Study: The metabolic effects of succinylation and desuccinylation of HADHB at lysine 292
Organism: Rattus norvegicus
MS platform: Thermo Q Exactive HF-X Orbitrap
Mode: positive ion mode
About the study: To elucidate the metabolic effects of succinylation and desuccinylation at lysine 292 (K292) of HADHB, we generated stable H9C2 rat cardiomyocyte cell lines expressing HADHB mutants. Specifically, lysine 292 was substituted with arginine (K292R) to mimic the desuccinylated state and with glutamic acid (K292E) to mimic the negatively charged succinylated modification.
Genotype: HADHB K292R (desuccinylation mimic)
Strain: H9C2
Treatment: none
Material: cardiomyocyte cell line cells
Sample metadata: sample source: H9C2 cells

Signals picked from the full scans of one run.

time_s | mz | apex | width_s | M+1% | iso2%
113 | 324.1984 | 8.0e5 | 5 | - | -
114 | 257.6612 | 3.2e6 | 6 | - | -
114 | 208.6476 | 3.2e6 | 5 | - | -
114 | 261.1440 | 1.8e6 | 10 | - | -
114 | 384.2283 | 9.7e5 | 5 | - | -
114 | 291.6850 | 8.6e5 | 4 | - | -
114 | 350.9869 | 8.5e5 | 16 | - | -
114 | 164.0299 | 8.4e5 | 8 | - | -
115 | 104.9928 | 7.0e6 | 88 | - | -
115 | 396.0905 | 4.9e6 | 12 | 16 | -
115 | 257.4093 | 3.8e6 | 6 | - | -
115 | 214.6476 | 2.0e6 | 4 | - | -
115 | 244.1594 | 1.4e6 | 8 | - | -
115 | 174.1129 | 7.4e5 | 16 | - | -
116 | 478.7846 | 1.9e6 | 4 | 76 | -
116 | 223.1070 | 1.3e6 | 9 | - | -
116 | 91.5053 | 9.6e5 | 20 | - | -
116 | 242.1868 | 7.8e5 | 4 | - | -
116 | 201.1599 | 4.0e6 | 6 | - | -
116 | 234.0800 | 2.3e6 | 11 | - | -
116 | 235.8098 | 9.0e5 | 3 | - | -
117 | 534.6168 | 2.6e6 | 4 | 93 | -
117 | 174.1488 | 1.3e6 | 7 | - | -
117 | 210.0095 | 1.0e6 | 26 | - | -
117 | 100.1125 | 9.6e5 | 11 | - | -
117 | 186.1323 | 8.3e5 | 9 | - | -
117 | 261.0876 | 7.5e5 | 7 | - | -
117 | 149.0962 | 7.4e5 | 16 | - | -
117 | 139.4972 | 7.2e5 | 4 | - | -
118 | 196.0968 | 7.2e6 | 6 | 14 | -
118 | 434.2243 | 4.7e6 | 4 | 51 | -
118 | 434.4729 | 4.3e6 | 4 | - | -
118 | 412.4652 | 1.7e6 | 5 | - | -
118 | 314.8462 | 1.2e6 | 4 | - | -
118 | 254.8171 | 9.6e5 | 11 | - | -
118 | 185.1538 | 8.1e5 | 9 | - | -
118 | 629.9410 | 7.3e5 | 9 | - | -
119 | 508.0049 | 5.3e6 | 31 | - | -
119 | 258.0745 | 1.7e6 | 11 | - | -
119 | 140.0688 | 1.6e6 | 30 | - | -
119 | 221.4793 | 1.2e6 | 3 | - | -
119 | 357.0974 | 1.1e6 | 11 | - | -
119 | 344.5817 | 1.0e6 | 12 | - | -
119 | 275.1813 | 8.2e5 | 9 | - | -
119 | 167.9983 | 8.0e5 | 13 | - | -
119 | 428.7483 | 2.2e6 | 5 | - | -
119 | 688.1539 | 1.8e6 | 7 | - | -
119 | 512.2654 | 1.4e6 | 8 | - | -
119 | 578.6273 | 1.3e6 | 3 | - | -
119 | 412.7130 | 1.2e6 | 5 | - | -
119 | 362.0596 | 9.7e5 | 6 | - | -
119 | 780.0278 | 8.6e5 | 7 | - | -
120 | 184.0970 | 5.3e6 | 9 | 14 | -
120 | 194.1177 | 3.6e6 | 24 | - | -
120 | 178.5489 | 3.2e6 | 7 | 16 | -
120 | 354.0777 | 2.2e6 | 11 | - | -
120 | 212.1498 | 2.1e6 | 7 | - | -
120 | 224.6315 | 1.8e6 | 6 | - | -
120 | 336.9484 | 1.8e6 | 11 | - | -
120 | 131.9744 | 9.0e5 | 23 | - | -
120 | 146.0533 | 7.7e5 | 11 | - | -
121 | 461.2108 | 4.1e6 | 8 | - | -
121 | 264.0810 | 2.5e6 | 8 | - | -
121 | 233.0781 | 1.8e6 | 8 | - | -
121 | 337.1999 | 1.7e6 | 6 | - | -
121 | 460.1918 | 1.7e6 | 5 | - | -
121 | 433.9012 | 1.6e6 | 4 | - | -
121 | 307.5143 | 1.6e6 | 5 | 55 | -
121 | 271.1371 | 1.1e6 | 13 | - | -
121 | 112.5198 | 1.0e6 | 11 | - | -
121 | 124.0758 | 9.3e5 | 11 | - | -
121 | 179.5493 | 9.1e5 | 8 | - | -
121 | 150.1276 | 8.3e5 | 5 | - | -
121 | 339.0562 | 7.4e5 | 6 | - | -
122 | 305.1823 | 5.3e6 | 5 | 44 | -
122 | 392.2093 | 3.5e6 | 5 | 44 | -
122 | 223.6338 | 2.8e6 | 5 | - | -
122 | 230.6425 | 2.4e6 | 6 | - | -
122 | 170.5622 | 1.8e6 | 8 | - | -
122 | 194.0379 | 1.8e6 | 5 | - | -
122 | 372.0146 | 1.5e6 | 8 | - | -
122 | 457.2700 | 1.4e6 | 3 | - | -
122 | 215.1755 | 1.4e6 | 6 | - | -
122 | 315.0626 | 1.2e6 | 8 | - | -
122 | 294.9150 | 1.1e6 | 5 | - | -
122 | 508.2827 | 2.7e6 | 5 | 48 | -
122 | 158.0353 | 2.5e6 | 8 | - | -
123 | 282.1470 | 1.8e6 | 5 | - | -
123 | 206.1327 | 1.7e6 | 6 | - | -
123 | 496.0152 | 1.1e6 | 8 | - | -
123 | 152.0706 | 7.3e5 | 19 | - | -
124 | 248.1539 | 2.7e6 | 5 | - | -
124 | 351.1987 | 1.5e6 | 5 | - | -
124 | 307.1713 | 1.4e6 | 5 | 68 | -
124 | 332.9323 | 1.3e6 | 7 | - | -
124 | 310.1133 | 9.2e5 | 22 | - | -
125 | 247.1288 | 1.9e6 | 14 | - | -
125 | 309.6634 | 1.5e6 | 6 | - | -
125 | 645.2712 | 1.4e6 | 5 | - | -
125 | 206.9918 | 1.0e6 | 22 | - | -
